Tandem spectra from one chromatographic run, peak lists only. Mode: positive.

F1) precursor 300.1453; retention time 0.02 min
-----
(111.151,4)
(160.191,11)
(174.063,3)
(208.144,4)
(212.036,7)
(213.909,6)
(235.091,4)
(240.247,24)
(268.202,9)
(282.323,100)
(283.255,55)
-----

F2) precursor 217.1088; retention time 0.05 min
-----
(119.066,13)
(129.101,8)
(143.165,9)
(155.113,66)
(158.132,8)
(173.068,100)
(199.186,83)
-----

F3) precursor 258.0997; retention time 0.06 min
-----
(117.992,1)
(199.074,1)
(205.776,1)
(211.195,1)
(214.768,1)
(232.077,1)
(240.771,1)
(258.097,100)
-----

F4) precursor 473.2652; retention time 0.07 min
-----
(172.093,5)
(229.114,6)
(255.116,16)
(268.771,12)
(325.384,38)
(330.994,18)
(356.939,16)
(381.387,5)
(391.067,18)
(413.437,34)
(414.732,100)
(429.087,54)
(438.132,38)
(443.351,6)
(455.352,77)
(456.320,26)
-----

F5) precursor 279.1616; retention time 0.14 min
-----
(57.076,4)
(95.114,5)
(121.132,8)
(138.955,7)
(149.045,25)
(157.002,4)
(172.982,6)
(189.103,6)
(197.175,24)
(205.183,100)
(220.173,7)
(221.116,7)
(222.123,16)
(237.117,7)
(242.993,8)
(261.313,47)
-----

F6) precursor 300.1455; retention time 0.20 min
-----
(153.953,5)
(155.188,29)
(194.059,25)
(223.161,7)
(225.770,18)
(237.971,21)
(254.232,9)
(256.931,6)
(264.265,23)
(268.194,67)
(282.326,100)
(283.239,74)
-----

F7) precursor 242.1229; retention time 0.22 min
-----
(70.986,9)
(99.998,5)
(215.202,8)
(224.216,47)
(225.212,100)
-----

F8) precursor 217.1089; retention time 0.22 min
-----
(82.996,4)
(111.134,5)
(129.120,7)
(155.188,80)
(158.109,9)
(171.187,11)
(173.193,90)
(199.199,100)
-----

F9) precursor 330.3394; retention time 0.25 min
-----
(104.992,2)
(155.140,1)
(165.805,1)
(186.058,2)
(245.847,1)
(289.850,1)
(320.835,1)
(330.337,100)
-----

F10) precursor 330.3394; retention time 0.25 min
-----
(75.096,5)
(88.055,32)
(119.122,44)
(128.992,5)
(161.120,12)
(169.122,24)
(177.104,24)
(183.233,21)
(225.253,12)
(240.096,13)
(241.230,5)
(245.107,6)
(245.884,7)
(247.967,26)
(252.005,24)
(253.034,30)
(254.116,28)
(255.093,67)
(269.247,100)
(272.289,13)
(295.167,11)
(298.305,18)
(299.180,8)
(312.314,86)
(313.385,53)
-----

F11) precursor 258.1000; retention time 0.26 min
-----
(176.866,1)
(202.039,1)
(244.274,1)
(258.097,100)
-----

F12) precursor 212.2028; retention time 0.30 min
-----
(122.053,23)
(136.134,12)
(141.177,24)
(177.111,16)
(194.166,41)
(195.214,100)
-----

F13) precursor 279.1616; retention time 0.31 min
-----
(149.024,83)
(220.971,100)
(279.158,78)
-----

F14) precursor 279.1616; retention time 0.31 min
-----
(138.910,5)
(149.000,47)
(161.202,8)
(165.160,12)
(166.826,8)
(195.239,7)
(205.162,100)
(221.199,10)
(261.187,28)
(261.835,13)
-----

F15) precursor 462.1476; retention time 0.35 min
-----
(284.063,5)
(307.144,6)
(376.889,5)
(380.929,5)
(386.240,7)
(402.106,6)
(404.315,6)
(418.711,5)
(424.355,6)
(427.203,4)
(445.269,100)
-----

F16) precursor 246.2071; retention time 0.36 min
-----
(81.229,20)
(172.238,14)
(186.234,7)
(228.163,100)
(229.063,6)
-----

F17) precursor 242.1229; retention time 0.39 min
-----
(81.022,5)
(142.148,28)
(200.238,11)
(224.224,66)
(225.225,100)
-----

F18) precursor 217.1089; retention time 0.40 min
-----
(83.086,3)
(111.031,9)
(129.027,9)
(147.138,16)
(155.070,70)
(157.187,14)
(157.976,6)
(173.135,100)
(199.151,37)
(199.969,10)
-----

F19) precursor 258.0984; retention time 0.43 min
-----
(216.848,1)
(242.094,1)
(258.097,100)
-----

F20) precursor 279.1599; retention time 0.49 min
-----
(111.082,4)
(120.979,9)
(137.171,16)
(149.146,51)
(155.159,5)
(196.960,24)
(203.097,17)
(203.971,10)
(205.128,100)
(208.134,11)
(219.084,9)
(221.136,27)
(237.906,5)
(243.234,12)
(251.266,9)
(261.177,57)
(262.261,9)
-----

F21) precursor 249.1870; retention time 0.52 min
-----
(104.993,15)
(118.078,29)
(143.187,5)
(160.125,13)
(161.097,100)
(163.139,6)
(176.120,17)
(249.187,23)
-----

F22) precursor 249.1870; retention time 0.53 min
-----
(83.079,5)
(120.995,4)
(133.137,15)
(160.160,39)
(161.133,95)
(163.181,4)
(173.167,6)
(176.153,100)
(190.145,4)
(193.140,16)
(203.206,4)
(221.245,9)
(231.277,12)
-----

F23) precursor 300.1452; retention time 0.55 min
-----
(124.032,16)
(211.140,14)
(217.157,15)
(239.953,16)
(264.176,41)
(268.293,54)
(268.899,12)
(270.137,13)
(282.340,100)
(283.257,73)
-----

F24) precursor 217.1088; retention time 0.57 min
-----
(111.087,5)
(129.040,18)
(132.968,7)
(143.009,21)
(155.123,81)
(158.116,14)
(173.147,100)
(175.067,5)
(199.098,39)
-----

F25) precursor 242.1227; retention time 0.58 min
-----
(80.951,38)
(99.016,33)
(110.108,31)
(146.144,25)
(165.193,4)
(198.187,30)
(224.106,100)
(225.170,48)
-----

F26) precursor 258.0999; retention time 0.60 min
-----
(94.659,1)
(97.146,1)
(101.789,1)
(124.487,1)
(217.411,1)
(258.097,100)
-----

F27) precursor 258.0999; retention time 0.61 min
-----
(147.183,42)
(172.176,12)
(212.084,7)
(241.169,100)
-----

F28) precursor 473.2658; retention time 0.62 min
-----
(137.069,64)
(181.137,36)
(202.168,7)
(292.200,31)
(300.110,78)
(309.281,33)
(323.236,31)
(325.245,19)
(330.066,9)
(337.172,20)
(339.025,10)
(357.152,60)
(372.919,9)
(387.417,14)
(389.016,21)
(391.220,100)
(399.400,27)
(407.176,37)
(414.130,9)
(415.063,41)
(429.105,46)
(454.925,59)
-----

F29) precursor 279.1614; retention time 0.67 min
-----
(57.084,6)
(120.949,3)
(131.083,8)
(138.858,5)
(148.965,19)
(161.077,12)
(167.090,9)
(175.122,13)
(195.181,9)
(205.157,100)
(221.121,25)
-----

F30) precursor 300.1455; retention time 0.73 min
-----
(81.115,7)
(208.033,3)
(212.007,21)
(227.230,6)
(230.954,18)
(239.933,9)
(241.033,33)
(242.122,18)
(258.218,28)
(272.027,3)
(281.983,42)
(283.143,100)
(284.177,18)
-----

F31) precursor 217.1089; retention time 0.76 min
-----
(83.097,13)
(111.086,29)
(128.975,35)
(155.033,100)
(157.065,41)
(158.009,17)
(173.052,91)
-----

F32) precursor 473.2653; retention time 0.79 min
-----
(153.003,21)
(161.969,12)
(245.077,22)
(280.245,9)
(285.147,27)
(311.242,19)
(315.312,8)
(323.697,15)
(332.992,11)
(341.155,13)
(353.308,6)
(371.311,42)
(373.057,22)
(374.988,27)
(384.003,23)
(384.787,20)
(388.137,32)
(388.840,23)
(391.199,9)
(402.198,25)
(409.353,4)
(413.423,18)
(415.167,100)
(417.487,25)
(428.970,49)
(439.057,8)
(455.294,55)
(458.761,40)
-----

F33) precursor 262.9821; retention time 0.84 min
-----
(105.050,61)
(118.099,4)
(165.098,22)
(181.026,25)
(203.925,35)
(245.165,100)
-----

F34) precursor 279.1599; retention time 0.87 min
-----
(220.972,100)
(225.133,37)
(249.729,43)
-----

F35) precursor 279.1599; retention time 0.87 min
-----
(123.107,5)
(131.116,4)
(137.057,3)
(149.045,33)
(151.112,13)
(179.135,6)
(205.064,100)
(209.231,3)
(220.278,5)
(221.111,10)
(223.145,7)
(233.273,7)
(243.270,8)
(261.281,23)
-----

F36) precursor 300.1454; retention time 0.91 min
-----
(215.049,25)
(225.279,26)
(240.172,13)
(241.014,26)
(242.303,11)
(243.281,23)
(253.742,8)
(281.312,25)
(282.349,58)
(283.345,100)
-----

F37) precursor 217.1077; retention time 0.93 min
-----
(154.996,100)
(158.098,7)
(173.174,36)
(198.172,12)
(199.090,42)
-----

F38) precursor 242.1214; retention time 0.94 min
-----
(80.916,30)
(221.814,35)
(224.197,39)
(225.184,100)
-----

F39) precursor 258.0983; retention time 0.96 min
-----
(118.863,2)
(151.184,2)
(173.048,1)
(190.836,2)
(204.791,1)
(258.097,100)
-----

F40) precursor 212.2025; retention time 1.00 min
-----
(83.033,11)
(94.071,35)
(136.167,89)
(140.156,40)
(152.180,73)
(167.093,21)
(194.129,100)
-----

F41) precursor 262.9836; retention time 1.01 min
-----
(105.068,82)
(109.019,16)
(123.035,10)
(151.144,8)
(180.897,39)
(183.183,6)
(223.021,3)
(245.285,100)
-----

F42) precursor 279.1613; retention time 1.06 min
-----
(111.101,25)
(116.979,28)
(119.160,36)
(149.023,55)
(165.941,26)
(169.993,27)
(193.213,30)
(220.971,100)
(263.238,28)
(268.880,30)
-----

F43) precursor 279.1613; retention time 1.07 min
-----
(139.051,12)
(149.057,95)
(150.893,7)
(165.165,3)
(167.026,6)
(173.090,6)
(197.061,6)
(201.169,4)
(205.179,100)
(223.266,4)
(233.229,10)
(237.178,4)
(249.278,8)
(260.271,14)
(261.257,38)
-----

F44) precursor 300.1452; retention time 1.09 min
-----
(107.938,5)
(108.941,10)
(121.036,3)
(181.090,19)
(185.224,11)
(210.129,12)
(211.178,26)
(241.291,42)
(243.265,16)
(265.173,11)
(282.196,100)
-----

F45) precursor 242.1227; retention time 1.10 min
-----
(106.068,6)
(121.095,24)
(151.172,15)
(167.187,26)
(181.080,16)
(183.191,12)
(195.250,40)
(206.037,15)
(207.178,9)
(214.087,4)
(224.231,97)
(225.207,100)
-----

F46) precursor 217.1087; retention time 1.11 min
-----
(91.065,3)
(111.128,15)
(129.094,12)
(147.158,9)
(155.152,71)
(158.084,21)
(163.147,5)
(173.168,100)
(199.127,57)
(199.806,3)
-----

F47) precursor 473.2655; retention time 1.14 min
-----
(163.060,8)
(189.063,10)
(196.982,10)
(199.250,9)
(211.054,6)
(245.176,6)
(248.235,12)
(268.137,3)
(281.240,31)
(302.223,4)
(319.268,8)
(321.244,13)
(357.178,100)
(373.280,3)
(384.332,5)
(385.414,35)
(387.978,20)
(388.897,11)
(398.897,6)
(401.279,13)
(405.320,6)
(413.050,18)
(415.246,15)
(417.336,47)
(431.317,6)
(445.422,5)
-----

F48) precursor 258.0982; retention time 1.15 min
-----
(157.879,1)
(195.770,1)
(240.145,1)
(250.927,1)
(258.097,100)
-----

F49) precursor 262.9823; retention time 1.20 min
-----
(104.972,24)
(117.092,3)
(121.982,8)
(123.022,14)
(163.167,14)
(165.181,4)
(179.113,12)
(245.290,100)
-----

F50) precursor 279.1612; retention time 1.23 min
-----
(108.147,33)
(116.138,36)
(145.960,38)
(163.105,32)
(169.198,34)
(195.845,36)
(220.971,100)
-----

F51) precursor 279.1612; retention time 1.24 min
-----
(149.059,33)
(156.980,7)
(166.906,5)
(181.110,4)
(191.193,4)
(205.059,100)
(207.211,5)
(216.016,4)
(220.992,16)
(243.299,5)
(261.236,25)
-----

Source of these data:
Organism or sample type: Homo sapiens
Instrument: LTQ Orbitrap Velos
Preparation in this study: Bligh-Dyer chloroform/methanol/water extraction with internal standards; reverse-phase CSH C18 LC-MS/MS on Velos Orbitrap, positive mode, 34 min gradient.
This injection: material: cells; strain: HEK293T; treatment: viral protein NSP2 plasmid; time: 48 h
Data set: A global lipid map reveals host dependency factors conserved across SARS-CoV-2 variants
